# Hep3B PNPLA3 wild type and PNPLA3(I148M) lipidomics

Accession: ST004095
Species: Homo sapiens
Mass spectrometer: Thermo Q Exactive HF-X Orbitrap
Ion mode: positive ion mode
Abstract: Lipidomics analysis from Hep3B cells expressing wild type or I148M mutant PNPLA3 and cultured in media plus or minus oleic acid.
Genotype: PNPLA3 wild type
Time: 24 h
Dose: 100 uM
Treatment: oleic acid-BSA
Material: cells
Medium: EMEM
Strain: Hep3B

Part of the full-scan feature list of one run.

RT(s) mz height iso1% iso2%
499 798.564 1.6e6 - -
502 852.553 7.2e5 60 22
503 359.258 7.7e5 23 -
504 812.543 1.7e6 49 15
504 824.580 8.8e5 53 -
505 776.578 1.7e6 47 12
505 719.570 9.4e5 48 -
508 687.543 9.5e5 43 10
512 788.545 9.5e5 44 16
514 850.251 9.6e5 75 72
518 429.372 1.8e6 - -
518 430.379 1.2e6 37 -
518 469.365 1.1e6 43 9
519 717.554 2.5e6 45 -
519 710.475 9.2e5 47 16
519 448.391 6.7e5 33 -
519 679.575 1.3e6 48 -
519 271.151 7.9e5 - -
523 828.553 1.2e6 53 -
527 812.543 3.4e6 49 -
527 313.273 1.6e6 21 -
527 795.516 8.9e5 47 17
528 798.565 1.3e6 48 -
528 498.451 8.7e5 43 -
528 520.433 7.5e5 45 -
529 736.491 5.3e6 44 11
529 566.454 2.3e6 33 7
529 639.582 1.5e6 - -
529 1022.662 9.3e5 50 17
529 352.245 6.0e5 24 -
529 674.619 9.3e5 - -
529 874.543 7.7e5 50 33
529 597.487 7.7e5 42 -
532 657.592 5.7e6 47 14
532 800.519 3.4e6 50 17
532 637.624 1.5e6 - -
532 285.242 9.2e5 17 -
532 640.585 5.9e5 - -
534 738.529 1.1e6 48 19
534 721.501 6.2e5 41 -
535 854.569 1.6e6 53 26
535 638.627 5.9e5 37 -
536 702.506 3.6e6 46 -
536 824.579 1.4e6 55 -
536 865.496 1.4e6 54 -
536 722.533 1.3e6 - -
536 712.526 9.9e5 42 -
536 800.578 5.7e5 47 -
537 803.521 4.4e6 48 11
537 750.564 2.8e6 46 -
537 1659.084 1.9e6 109 61
537 859.482 1.6e6 49 -
537 1496.067 1.4e6 91 36
537 866.590 1.1e6 44 -
537 649.519 1.0e6 65 23
537 1664.039 9.0e5 117 56
537 860.609 7.7e5 45 -
537 865.571 7.4e5 - -
538 728.522 5.9e6 42 -
538 900.559 4.0e6 52 14
538 623.503 3.1e6 42 10
538 883.533 1.1e6 70 -
538 214.387 5.6e5 - -
538 697.525 7.5e6 40 8
538 878.569 1.6e6 61 17
538 713.498 5.7e5 - -
538 1518.051 5.6e5 93 56
539 530.454 6.5e5 33 -
539 490.462 5.7e5 - -
540 782.496 1.7e6 46 14
540 290.269 5.7e5 - -
544 746.660 1.3e6 - -
545 271.151 6.6e5 - -
546 352.245 6.9e5 19 -
547 657.592 4.7e6 46 -
547 723.599 3.0e6 49 -
547 639.582 1.2e6 - -
547 679.576 8.9e5 - -
548 808.512 2.1e6 45 -
548 772.548 7.3e5 - -
548 770.501 7.1e5 - -
548 674.619 7.1e5 - -
549 776.578 1.2e6 53 -
550 701.490 2.5e6 - -
550 706.479 1.5e6 46 15
551 1153.719 1.7e6 56 23
552 690.505 1.0e6 51 -
553 700.488 6.8e6 - -
553 637.624 1.1e6 - -
553 864.574 9.9e5 56 -
553 716.463 7.2e5 47 -
553 707.566 5.6e5 - -
554 311.258 7.4e6 18 2
554 747.516 4.1e6 36 11
554 683.608 2.6e6 48 -
554 769.499 1.8e6 - -
554 739.514 1.0e6 57 24
555 814.559 5.1e6 51 -
555 361.273 2.1e6 28 -
555 797.532 1.7e6 27 -
555 696.162 6.9e5 - -
555 819.514 6.4e5 43 -
556 707.018 6.7e5 - -
556 595.472 5.7e5 47 -
558 659.512 9.1e5 32 -
559 854.569 4.8e6 60 19
559 682.561 7.3e5 - -
559 634.479 6.9e5 40 -
559 766.538 5.8e6 46 13
561 1010.662 6.4e5 62 -
562 840.574 5.5e6 55 19
562 387.289 2.4e6 23 -
562 823.547 1.5e6 39 -
562 845.530 7.9e5 41 -
566 337.273 5.8e6 23 -
566 826.535 4.4e6 54 14
566 900.559 4.0e6 58 19
566 623.503 2.6e6 60 14
566 795.515 1.4e6 60 -
566 883.533 1.3e6 42 -
566 784.487 9.3e5 - -
566 621.487 8.4e5 50 -
566 842.508 5.8e5 48 -
567 773.532 3.4e6 41 14
567 874.557 1.2e6 57 -
568 699.088 1.0e6 - -
568 710.019 9.6e5 45 -
568 812.523 8.9e5 73 -
568 724.491 6.4e5 47 -
568 776.519 2.8e6 54 -
568 716.521 2.0e6 45 -
568 880.585 1.7e6 53 25
568 727.573 1.4e6 50 -
568 749.559 1.0e6 - -
568 698.556 8.6e5 39 -
568 363.289 8.1e5 40 -
568 1408.036 7.3e5 - -
568 720.536 5.8e5 - -
569 742.477 2.1e6 43 18
569 662.475 2.0e6 40 -
569 816.574 1.2e6 55 28
569 794.492 7.1e5 - -
571 704.594 1.8e6 38 -
571 704.579 1.7e6 - -
572 748.554 1.7e6 - -
572 1409.040 6.1e5 - -
573 926.574 4.3e6 59 18
573 931.528 6.8e5 59 -
574 649.518 2.5e6 50 17
574 909.547 1.2e6 53 -
574 682.481 1.1e6 41 -
575 608.464 1.0e6 47 -
576 677.559 4.7e6 41 15
576 750.507 2.2e6 55 -
576 623.502 1.2e6 - -
576 708.479 7.4e5 - -
576 704.617 6.3e5 - -
577 830.497 1.2e6 53 -
577 566.418 7.3e5 - -
578 712.491 5.9e6 43 15
578 742.537 1.7e6 41 -
578 700.527 1.3e6 - -
579 830.569 6.7e6 56 -
579 524.504 6.5e5 - -
582 214.387 6.4e5 - -
583 774.572 1.8e6 - -
583 856.510 9.5e5 85 -
583 924.268 8.1e5 76 67
583 736.547 6.2e5 - -
583 888.495 6.1e5 50 -
584 676.526 9.0e5 - -
584 737.358 6.1e5 - -
585 768.493 2.2e6 - -
585 726.543 1.2e6 37 -
585 1461.071 7.1e5 96 -
586 730.597 1.6e6 47 -
586 1040.673 1.1e6 53 -
587 859.533 6.8e6 54 16
587 788.522 3.9e6 52 -
587 881.515 2.2e6 43 -
587 721.586 1.4e6 58 -
587 818.507 1.2e6 - -
587 775.577 1.0e6 - -
587 1510.083 8.3e5 70 56
587 730.637 7.7e5 - -
587 708.553 6.6e5 - -
587 1589.064 5.9e5 71 -
587 798.563 5.7e5 - -
587 784.567 5.6e5 - -
587 1227.757 3.3e6 79 30
587 1244.783 1.8e6 60 30
587 1249.738 1.5e6 67 27
587 523.472 1.4e6 36 -
587 689.615 7.6e5 - -
588 778.561 2.2e6 52 -
588 736.344 1.3e6 - -
588 760.487 8.8e5 65 -
588 1460.067 7.8e5 - -
588 694.883 6.1e5 - -
588 712.513 5.8e5 - -
588 684.296 5.8e5 - -
589 325.273 2.0e6 15 -
589 597.488 1.4e6 57 -
589 761.533 1.1e6 - -
589 769.497 9.4e5 - -
589 1468.037 7.1e5 89 -
590 856.585 5.3e6 53 19
590 688.491 3.5e6 50 16
590 816.574 3.2e6 55 -
590 363.289 1.4e6 36 -
591 840.574 6.9e6 48 17
591 823.549 1.8e6 66 -
591 750.563 1.3e6 53 -
591 799.549 1.1e6 39 -
591 845.530 8.7e5 - -
591 766.595 7.1e5 - -
592 387.289 3.0e6 28 -
592 724.799 1.6e6 - -
592 838.558 1.2e6 63 -
592 725.792 6.8e5 - -
592 730.901 5.9e5 - -
593 852.559 4.8e6 47 -
593 1615.081 1.3e6 94 54
594 907.530 5.8e6 60 18
594 1787.118 2.8e6 102 53
594 923.496 1.1e6 58 -
595 760.582 9.7e5 - -
595 929.512 8.6e5 - -
595 1770.087 7.6e5 - -
595 930.602 5.8e5 - -
595 1669.053 6.1e5 - -
595 1619.040 6.1e5 80 -
596 549.487 7.6e6 38 10
596 698.498 5.6e5 - -
597 721.502 1.4e6 - -
598 792.553 7.6e6 48 -
598 599.503 2.5e6 41 -
598 756.476 1.3e6 37 -
598 814.536 9.1e5 41 -
599 719.570 3.1e6 45 -
599 928.591 2.4e6 60 -
599 651.534 1.7e6 54 -
599 806.495 1.5e6 51 -
599 720.496 1.1e6 - -
599 911.564 6.8e5 54 -
599 282.279 6.0e5 - -
601 778.535 6.6e6 47 -
602 714.506 7.3e6 47 -
602 536.503 8.0e5 - -
604 601.518 2.6e6 48 -
604 878.575 2.7e6 50 25
605 818.569 5.6e6 52 13
605 750.508 4.1e6 60 -
605 832.511 2.5e6 41 -
605 764.548 2.4e6 49 -
605 759.563 2.2e6 - -
605 738.532 1.3e6 - -
605 861.547 1.0e6 65 -
605 686.557 6.9e5 - -
605 790.589 5.7e5 - -
606 575.503 8.1e6 39 -
606 715.574 4.5e6 46 14
606 787.980 1.2e6 - -
606 780.420 9.5e5 - -
606 870.523 9.4e5 - -
606 722.569 8.8e5 - -
606 938.510 8.1e5 - -
606 1537.104 7.5e5 - -
607 818.509 3.6e6 - -
607 824.592 2.9e6 58 27
607 774.222 2.4e6 - -
607 786.964 2.4e6 - -
607 747.517 1.3e6 - -
607 775.211 1.2e6 - -
607 1590.075 9.1e5 118 87
607 790.530 6.6e5 - -
608 780.486 3.3e6 53 26
608 780.663 1.5e6 - -
608 791.542 1.1e6 86 -
608 883.604 1.0e6 - -
608 780.959 7.8e5 - -
608 780.396 7.1e5 91 -
609 1560.101 3.3e6 105 56
609 803.037 9.5e5 - -
609 1536.101 8.6e5 - -
609 780.152 8.5e5 - -
609 1510.084 7.3e5 106 -
609 246.101 5.8e5 - -
610 819.512 2.3e6 46 -
610 1006.670 1.3e6 78 -
610 577.511 7.9e5 - -
610 799.529 7.8e5 - -
610 864.509 7.6e5 - -
611 836.544 4.0e6 50 -
611 1041.703 3.3e6 65 19
611 1046.658 2.9e6 51 -
611 882.599 1.5e6 - -
611 1582.083 9.6e5 68 -
611 781.666 7.1e5 - -
612 520.508 1.7e6 34 -
612 409.754 8.2e5 - -
613 816.045 6.0e5 - -
613 776.521 5.5e6 61 -
613 1586.116 2.3e6 95 49
613 851.610 6.8e5 - -
614 814.561 2.4e6 41 -
614 799.919 1.4e6 - -
614 813.303 1.3e6 - -
614 790.535 8.6e5 - -
614 806.986 6.1e5 - -
615 844.526 2.0e6 68 30
615 524.504 1.2e6 44 -
615 1612.130 7.1e5 143 82
615 201.639 6.0e5 - -
616 786.530 4.7e6 52 -
616 1518.053 2.3e6 93 -
616 716.549 6.2e5 - -
616 201.644 5.7e5 - -
617 570.547 4.0e6 38 -
617 760.486 3.2e6 48 -
617 847.602 2.8e6 40 -
617 1476.004 2.4e6 74 50
617 806.639 1.6e6 46 -
617 850.604 1.3e6 - -
617 752.558 1.2e6 46 -
617 341.305 9.5e5 - -
617 824.546 6.5e5 - -
617 1456.037 6.0e5 - -
618 1544.069 3.4e6 110 -
618 842.588 2.9e6 55 -
618 664.527 2.6e6 51 -
618 385.273 1.4e6 - -
618 389.305 1.2e6 - -
618 1495.057 9.1e5 67 -
618 1488.036 7.1e5 - -
618 849.562 5.8e5 - -
619 1502.022 3.2e6 105 52
619 840.574 1.8e6 61 -
619 771.563 5.9e5 - -
619 885.609 5.7e5 - -
619 730.577 5.7e5 - -
620 866.590 2.8e6 70 -
620 367.320 1.1e6 - -
620 770.735 1.0e6 - -
620 676.490 8.3e5 - -
620 726.561 5.7e5 - -
621 1570.083 2.3e6 112 -
621 1546.077 1.9e6 - -
621 702.535 1.2e6 - -
621 761.516 1.1e6 - -
622 786.501 7.7e6 43 -
622 601.519 4.6e6 47 -
622 878.574 3.1e6 55 -
622 1513.046 2.5e6 88 68
622 214.384 1.4e6 - -
622 669.620 1.2e6 - -
622 861.546 9.8e5 - -
622 1550.025 8.4e5 134 -
622 574.447 7.5e5 - -
622 759.375 5.9e5 - -
623 771.514 1.9e6 28 -
623 1482.052 1.8e6 68 36
623 1520.074 1.6e6 84 42
623 758.384 1.1e6 - -
623 802.474 1.0e6 - -
623 808.485 1.0e6 - -
623 788.518 9.2e5 - -
624 708.610 1.6e6 - -
624 790.560 1.6e6 - -
624 1547.078 1.2e6 - -
624 1494.065 9.7e5 - -
624 1508.072 6.6e5 145 -
625 1561.046 6.9e5 - -
625 1651.076 6.6e5 - -
625 246.101 5.8e5 - -
626 1539.063 6.6e6 87 46
626 822.528 3.0e6 44 -
626 1649.065 9.0e5 - -
626 386.341 6.5e5 - -
626 369.351 6.3e5 - -
627 625.518 7.5e6 43 -
627 492.477 4.1e6 40 -
627 885.548 3.3e6 52 -
627 510.488 3.0e6 35 -
627 707.606 2.6e6 - -
627 691.574 1.6e6 - -
627 532.470 1.3e6 - -
627 1050.693 1.1e6 67 -
628 729.661 4.2e6 51 13
628 726.506 3.2e6 46 -
628 820.517 7.2e5 - -
629 702.651 7.2e6 - -
629 1581.108 1.3e6 - -
629 727.670 9.3e5 57 -
629 384.326 7.4e5 - -
629 520.509 7.1e5 - -
629 676.490 6.4e5 - -
629 862.624 5.2e6 45 16
629 755.557 2.1e6 - -
629 715.510 1.9e6 31 -
